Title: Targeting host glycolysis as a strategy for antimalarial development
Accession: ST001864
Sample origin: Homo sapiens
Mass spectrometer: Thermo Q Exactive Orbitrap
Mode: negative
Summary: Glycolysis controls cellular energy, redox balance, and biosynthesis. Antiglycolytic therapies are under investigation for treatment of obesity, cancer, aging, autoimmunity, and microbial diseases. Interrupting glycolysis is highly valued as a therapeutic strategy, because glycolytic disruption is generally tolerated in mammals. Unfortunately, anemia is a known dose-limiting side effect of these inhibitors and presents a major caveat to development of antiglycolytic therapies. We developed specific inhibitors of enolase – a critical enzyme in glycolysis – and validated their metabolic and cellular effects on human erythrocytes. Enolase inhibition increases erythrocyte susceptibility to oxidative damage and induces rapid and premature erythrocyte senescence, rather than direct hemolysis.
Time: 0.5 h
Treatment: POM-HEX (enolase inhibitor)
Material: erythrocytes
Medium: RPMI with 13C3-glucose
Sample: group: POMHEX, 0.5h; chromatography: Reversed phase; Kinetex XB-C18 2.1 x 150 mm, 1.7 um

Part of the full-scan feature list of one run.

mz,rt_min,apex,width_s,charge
60.015,0.05,1.6e6,5,-
85.003,0.06,8.4e5,7,-
75.007,0.06,7.8e5,5,-
98.023,0.06,6.9e5,3,-
74.023,0.06,2.4e5,3,-
60.016,0.10,1.6e6,3,-
68.013,0.10,1.3e6,4,-
98.023,0.13,6.9e5,3,-
115.075,0.15,1.5e5,20,-
68.012,0.17,1.5e6,9,-
83.023,0.17,1.2e6,5,-
85.003,0.17,8.5e5,4,-
75.007,0.17,8.0e5,5,-
65.997,0.17,3.0e5,11,-
74.023,0.17,2.6e5,11,-
92.024,0.17,2.6e5,12,-
152.045,0.18,5.9e4,9,-
60.018,0.19,2.5e4,3,-
60.016,0.23,1.4e6,3,1
85.003,0.23,7.6e5,4,-
68.012,0.26,1.3e6,3,-
75.007,0.26,7.8e5,5,-
96.968,0.26,1.9e5,30,-
60.015,0.30,1.6e6,5,-
68.012,0.30,1.5e6,3,-
83.023,0.30,1.3e6,4,-
85.003,0.30,8.9e5,3,-
75.007,0.30,8.6e5,8,-
113.034,0.30,3.2e5,36,-
74.023,0.30,2.7e5,4,-
92.024,0.30,2.6e5,3,-
73.028,0.30,1.3e5,53,-
91.028,0.30,1.1e5,17,-
136.050,0.30,1.1e5,12,1
185.081,0.30,1.2e4,37,-
72.991,0.31,5.0e5,28,-
96.007,0.31,1.9e5,9,-
60.016,0.32,1.6e6,3,1
68.012,0.32,1.5e6,5,-
173.081,0.32,1.0e4,23,-
68.012,0.35,1.4e6,5,-
145.086,0.35,1.2e4,60,-
83.023,0.36,1.2e6,5,-
136.050,0.36,8.6e4,5,-
60.016,0.37,1.7e6,14,1
91.028,0.43,9.8e4,5,-
137.045,0.43,1.2e4,8,-
98.023,0.44,6.5e5,4,-
60.018,0.46,2.9e4,8,-
98.023,0.52,6.8e5,5,-
61.019,0.52,1.6e4,3,-
96.007,0.53,1.9e5,10,-
68.012,0.54,1.5e6,5,-
83.023,0.54,1.3e6,5,-
75.007,0.54,8.1e5,9,-
74.023,0.54,2.7e5,15,-
106.039,0.54,2.0e5,23,-
136.050,0.54,9.3e4,11,1
60.018,0.56,2.8e4,5,-
60.016,0.58,1.5e6,6,-
68.012,0.58,1.4e6,3,-
83.023,0.58,1.2e6,6,-
68.012,0.61,1.3e6,4,-
136.050,0.61,8.8e4,3,-
127.997,0.61,1.0e4,10,-
83.023,0.63,1.1e6,2,-
68.012,0.65,1.3e6,4,-
85.003,0.67,8.3e5,6,-
72.991,0.69,4.9e5,9,-
115.075,0.69,1.4e5,17,-
91.028,0.69,1.0e5,11,-
136.050,0.69,9.6e4,9,-
95.979,0.69,1.0e4,55,-
68.013,0.70,1.5e6,3,-
118.925,0.70,2.3e4,26,-
222.120,0.70,1.0e4,41,-
60.016,0.75,1.6e6,7,-
68.012,0.75,1.5e6,6,-
83.023,0.75,1.3e6,6,-
85.003,0.75,9.0e5,6,-
75.007,0.75,8.5e5,6,-
74.023,0.75,2.6e5,14,-
116.927,0.76,1.2e6,34,-
203.082,0.76,1.9e5,16,1
115.075,0.76,1.5e5,13,-
91.028,0.76,9.7e4,3,-
219.098,0.76,1.0e4,45,-
83.023,0.80,1.2e6,5,-
91.028,0.80,9.8e4,11,-
74.023,0.82,2.4e5,5,-
60.018,0.82,2.3e4,5,-
176.045,0.83,1.1e4,30,-
68.013,0.86,1.4e6,4,-
83.023,0.86,1.2e6,6,-
75.007,0.86,8.0e5,5,-
68.012,0.89,1.5e6,6,-
85.003,0.95,8.7e5,13,-
75.007,0.95,8.5e5,6,-
72.991,0.95,5.2e5,11,-
113.034,0.95,3.4e5,31,-
